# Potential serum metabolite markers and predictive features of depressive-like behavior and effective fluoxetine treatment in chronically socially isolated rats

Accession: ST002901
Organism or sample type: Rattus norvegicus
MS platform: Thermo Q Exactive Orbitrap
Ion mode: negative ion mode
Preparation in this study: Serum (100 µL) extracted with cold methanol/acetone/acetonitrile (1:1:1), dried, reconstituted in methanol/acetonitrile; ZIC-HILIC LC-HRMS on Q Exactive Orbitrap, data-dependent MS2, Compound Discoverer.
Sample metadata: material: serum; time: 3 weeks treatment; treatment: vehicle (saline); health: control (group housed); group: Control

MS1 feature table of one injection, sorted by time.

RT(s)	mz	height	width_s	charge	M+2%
1649	89.0143	2.0e4	17	-	-
1652	92.0352	5.1e5	17	-	-
1652	118.9054	1.3e5	17	-	-
1652	116.9085	1.2e5	20	-	-
1652	89.0480	4.1e4	56	-	-
1652	138.0320	3.0e4	40	-	-
1655	190.8594	2.2e4	129	-	-
1655	137.9063	1.2e4	130	-	-
1662	141.8692	3.4e5	56	-	-
1662	75.0090	2.1e5	37	-	-
1662	149.9980	8.9e3	43	-	-
1665	129.0571	2.2e5	63	-	-
1665	139.8740	2.2e4	130	-	-
1665	212.8852	1.3e4	47	-	-
1665	188.8954	8.6e3	119	-	-
1669	132.8691	1.7e5	70	-	-
1669	219.8458	6.3e4	100	-	-
1669	221.8429	4.0e4	103	-	-
1669	145.8633	3.1e4	126	-	-
1672	61.9883	5.4e5	33	-	-
1672	128.9343	1.9e5	70	-	-
1672	89.0020	3.8e4	17	-	-
1672	258.8189	2.7e4	80	-	-
1672	89.0348	2.1e4	37	-	-
1672	187.8727	8.2e3	43	-	-
1679	101.0254	9.9e4	125	-	-
1679	178.8813	7.4e4	137	-	-
1679	89.0356	2.6e4	17	-	-
1679	112.9898	9.2e3	47	-	-
1679	77.0157	8.3e3	40	-	-
1682	92.0352	4.7e5	33	-	-
1682	86.0002	2.4e5	30	-	-
1682	66.0098	8.9e4	30	-	-
1682	71.0139	5.9e4	156	-	-
1682	120.9025	4.4e4	103	-	-
1682	186.8649	1.0e4	134	-	-
1685	255.8223	3.7e5	104	-	-
1685	116.9085	1.4e5	54	-	-
1685	259.8160	1.2e5	107	-	-
1685	205.8403	1.9e4	83	-	-
1685	260.8158	1.0e4	80	-	-
1689	256.8221	2.4e4	104	-	-
1689	261.8130	1.6e4	100	-	-
1689	207.8373	1.5e4	107	-	-
1692	103.0412	1.8e5	34	-	-
1695	61.9883	5.2e5	17	-	-
1695	198.8090	1.6e4	128	-	-
1695	223.8399	8.7e3	123	-	-
1699	257.8194	3.5e5	104	-	-
1699	83.0256	9.6e4	30	-	-
1699	73.9708	5.8e4	47	-	-
1699	253.8269	2.5e4	93	-	-
1699	241.8992	1.6e4	126	-	-
1702	119.9483	1.3e5	50	-	-
1702	224.8275	1.8e4	87	-	-
1702	215.8865	8.5e3	80	-	-
1705	89.0349	2.0e4	44	-	-
1709	222.8302	1.9e4	90	-	-
1709	89.0380	1.5e4	83	-	-
1709	323.7355	9.1e3	67	-	-
1712	199.8057	3.7e5	108	1	21
1712	66.0097	8.7e4	40	-	-
1712	71.0139	6.0e4	105	-	-
1712	125.8744	4.2e4	140	-	-
1712	193.8162	3.6e4	118	-	-
1712	127.8715	3.3e4	130	-	-
1712	180.8798	3.3e4	127	-	-
1712	213.8899	1.3e4	128	-	-
1715	86.0002	2.5e5	24	-	-
1722	61.9883	5.7e5	27	-	-
1725	116.9085	1.1e5	13	-	-
1725	243.8994	3.1e4	135	-	-
1729	75.0090	1.6e5	14	-	-
1729	103.0412	1.6e5	24	-	-
1729	127.0162	3.5e4	40	-	-
1729	126.0209	3.1e4	41	-	-
1729	113.9845	1.2e4	24	-	-
1729	128.0115	1.1e4	30	-	-
1732	196.8120	1.3e4	112	-	-
1739	89.0224	1.4e5	58	-	-
1739	118.9055	9.7e4	17	-	-
1742	89.0345	1.6e4	41	-	-
1742	245.8947	1.2e4	128	-	-
1742	218.8768	9.8e3	138	-	-
1746	75.0090	1.6e5	27	-	-
1749	91.0043	4.8e5	14	-	-
1749	86.0002	2.5e5	27	-	-
1749	119.9482	2.1e5	17	-	-
1749	216.8812	1.2e4	78	-	-
1753	87.0094	5.1e5	24	-	-
1753	89.0154	2.5e4	20	-	-
1756	128.9343	1.5e5	79	-	-
1756	103.0411	1.5e5	58	-	-
1756	129.0570	1.5e5	31	-	-
1756	115.9220	5.5e4	41	-	-
1756	89.0042	1.4e4	31	-	-
1759	145.0518	3.6e4	85	-	-
1763	91.0043	4.9e5	41	-	-
1763	89.0279	1.2e5	41	-	-
1763	83.0255	1.0e5	133	-	-
